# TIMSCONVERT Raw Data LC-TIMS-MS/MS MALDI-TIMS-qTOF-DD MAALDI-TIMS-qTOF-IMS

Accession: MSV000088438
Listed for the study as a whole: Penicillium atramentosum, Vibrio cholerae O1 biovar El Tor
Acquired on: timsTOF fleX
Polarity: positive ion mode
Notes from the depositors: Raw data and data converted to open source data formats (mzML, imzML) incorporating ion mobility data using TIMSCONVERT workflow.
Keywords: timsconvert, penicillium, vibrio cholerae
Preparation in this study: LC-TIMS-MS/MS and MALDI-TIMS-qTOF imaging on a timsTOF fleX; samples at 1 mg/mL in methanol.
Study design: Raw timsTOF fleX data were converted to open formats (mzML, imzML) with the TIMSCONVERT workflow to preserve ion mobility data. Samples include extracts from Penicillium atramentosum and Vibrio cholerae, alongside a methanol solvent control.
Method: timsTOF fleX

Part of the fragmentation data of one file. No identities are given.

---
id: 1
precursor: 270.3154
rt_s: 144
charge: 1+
peak_list:
  100.114: 74
  270.314: 436
  270.317: 999
  270.319: 469

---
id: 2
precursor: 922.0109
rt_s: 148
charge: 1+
peak_list:
  764.495: 85
  766.537: 69
  769.778: 109
  810.661: 95
  812.521: 172
  828.517: 85
  842.609: 103
  856.515: 89
  922.006: 999
  922.021: 639

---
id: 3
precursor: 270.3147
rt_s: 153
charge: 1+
peak_list:
  270.314: 180
  270.317: 999
  270.319: 580
  270.322: 457

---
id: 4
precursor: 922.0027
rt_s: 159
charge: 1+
peak_list:
  733.509: 118
  757.551: 125
  799.765: 161
  884.639: 118
  921.992: 151
  921.997: 457
  922.002: 462
  922.006: 999
  922.011: 500
  922.016: 854

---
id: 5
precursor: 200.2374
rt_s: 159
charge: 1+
peak_list:
  116.144: 40
  200.236: 233
  200.238: 592
  200.241: 999

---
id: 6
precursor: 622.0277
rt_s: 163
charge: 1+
peak_list:
  118.013: 51
  519.740: 43
  543.620: 55
  545.663: 72
  559.687: 43
  564.640: 43
  622.023: 357
  622.027: 372
  622.031: 356
  622.035: 999

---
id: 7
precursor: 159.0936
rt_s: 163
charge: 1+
peak_list:
  114.048: 450
  115.055: 352
  116.061: 175
  116.069: 197
  117.059: 167
  130.067: 581
  130.072: 257
  141.060: 309
  143.076: 259
  159.093: 999

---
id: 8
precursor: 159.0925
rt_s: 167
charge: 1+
peak_list:
  115.055: 999
  115.057: 887
  117.059: 430
  118.070: 298
  130.067: 332
  130.069: 592
  130.071: 339
  132.083: 325
  159.093: 369
  159.095: 450

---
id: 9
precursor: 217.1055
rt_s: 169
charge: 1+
peak_list:
  136.941: 29
  178.991: 238
  217.105: 644
  217.107: 999

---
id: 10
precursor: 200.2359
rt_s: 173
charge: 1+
peak_list:
  116.146: 159
  200.236: 187
  200.238: 999

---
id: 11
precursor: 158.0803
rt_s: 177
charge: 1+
peak_list:
  103.057: 694
  115.055: 999
  115.058: 649
  117.059: 445
  130.069: 854
  130.072: 415
  140.052: 445
  143.064: 420
  143.076: 894
  158.084: 555

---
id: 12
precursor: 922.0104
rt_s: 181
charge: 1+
peak_list:
  182.971: 122
  800.516: 106
  816.715: 119
  864.381: 128
  881.324: 111
  887.499: 63
  903.411: 109
  904.533: 96
  922.011: 999
  922.021: 615

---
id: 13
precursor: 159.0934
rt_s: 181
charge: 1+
peak_list:
  113.040: 429
  115.055: 401
  115.057: 999
  130.065: 446
  130.067: 666
  143.078: 398
  159.091: 717
  159.093: 449
  159.095: 435
  159.097: 793

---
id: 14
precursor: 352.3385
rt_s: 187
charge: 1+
peak_list:
  99.063: 335
  143.127: 314
  213.204: 335
  213.206: 432
  311.309: 300
  311.312: 257
  311.315: 553
  311.318: 999
  312.325: 296
  330.322: 310

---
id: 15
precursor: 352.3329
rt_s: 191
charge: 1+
peak_list:
  101.080: 310
  127.096: 422
  171.159: 271
  185.175: 296
  283.285: 417
  311.318: 349
  311.323: 291
  312.314: 999
  329.326: 218

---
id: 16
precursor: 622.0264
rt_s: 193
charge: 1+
peak_list:
  524.658: 76
  533.750: 106
  540.716: 85
  541.746: 74
  545.611: 85
  580.673: 92
  622.023: 285
  622.027: 498
  622.031: 999
  622.035: 946

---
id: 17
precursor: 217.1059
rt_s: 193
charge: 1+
peak_list:
  116.934: 138
  138.936: 133
  156.961: 321
  156.963: 70
  156.965: 181
  157.967: 201
  165.001: 151
  217.102: 160
  217.105: 291
  217.107: 999

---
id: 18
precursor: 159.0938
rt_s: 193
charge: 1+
peak_list:
  115.057: 921
  116.062: 515
  117.060: 427
  130.067: 999
  130.071: 264
  131.076: 331
  141.058: 269
  143.074: 593
  159.091: 474
  159.095: 523

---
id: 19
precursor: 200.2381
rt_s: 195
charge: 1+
peak_list:
  116.134: 29
  116.144: 94
  116.146: 51
  132.928: 85
  200.238: 956
  200.241: 999

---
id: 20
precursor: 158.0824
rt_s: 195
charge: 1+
peak_list:
  104.049: 212
  104.059: 188
  115.057: 999
  116.064: 218
  130.067: 599
  131.062: 233
  131.075: 191
  141.057: 206
  142.066: 411
  158.086: 868

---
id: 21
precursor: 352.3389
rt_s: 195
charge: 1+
peak_list:
  97.102: 412
  97.107: 422
  99.063: 412
  311.306: 502
  311.312: 703
  311.318: 999
  311.320: 417
  312.319: 351
  329.320: 336
  329.326: 367

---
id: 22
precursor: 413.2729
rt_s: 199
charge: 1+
peak_list:
  142.010: 257
  371.194: 139
  395.391: 188
  413.267: 245
  413.270: 281
  413.273: 999

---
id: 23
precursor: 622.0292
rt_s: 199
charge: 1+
peak_list:
  121.982: 105
  343.774: 146
  569.743: 90
  584.774: 112
  584.793: 101
  586.751: 101
  622.023: 139
  622.027: 999
  622.031: 297
  622.035: 912

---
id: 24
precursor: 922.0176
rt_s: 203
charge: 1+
peak_list:
  204.087: 134
  703.634: 83
  784.678: 74
  841.743: 76
  922.006: 395
  922.011: 999
  922.016: 335
  922.021: 260
  922.026: 243
  922.030: 141

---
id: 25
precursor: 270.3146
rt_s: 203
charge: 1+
peak_list:
  186.222: 351
  186.224: 111
  210.797: 41
  228.236: 173
  270.317: 999

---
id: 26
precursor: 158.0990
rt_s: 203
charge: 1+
peak_list:
  103.055: 370
  106.066: 215
  106.069: 222
  115.055: 492
  115.057: 999
  115.058: 213
  118.064: 251
  131.073: 296
  143.074: 251
  158.102: 344

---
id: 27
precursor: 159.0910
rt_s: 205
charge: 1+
peak_list:
  105.057: 292
  114.048: 347
  115.057: 993
  116.057: 251
  130.063: 295
  142.057: 315
  142.066: 413
  144.075: 451
  159.089: 283
  159.095: 999

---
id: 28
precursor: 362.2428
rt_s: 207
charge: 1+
peak_list:
  152.121: 48
  196.858: 60
  197.093: 56
  242.790: 80
  260.983: 64
  262.801: 67
  280.057: 52
  302.745: 93
  362.243: 367
  362.246: 999

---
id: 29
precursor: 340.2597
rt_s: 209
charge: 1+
peak_list:
  96.080: 355
  96.083: 322
  114.092: 999
  114.094: 402
  227.180: 331
  322.250: 383
  322.253: 538
  340.256: 376
  340.261: 750
  340.264: 909

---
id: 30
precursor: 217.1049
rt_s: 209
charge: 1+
peak_list:
  110.998: 226
  133.932: 104
  138.951: 138
  138.953: 72
  156.965: 154
  174.976: 197
  185.025: 210
  200.037: 144
  217.105: 263
  217.107: 999
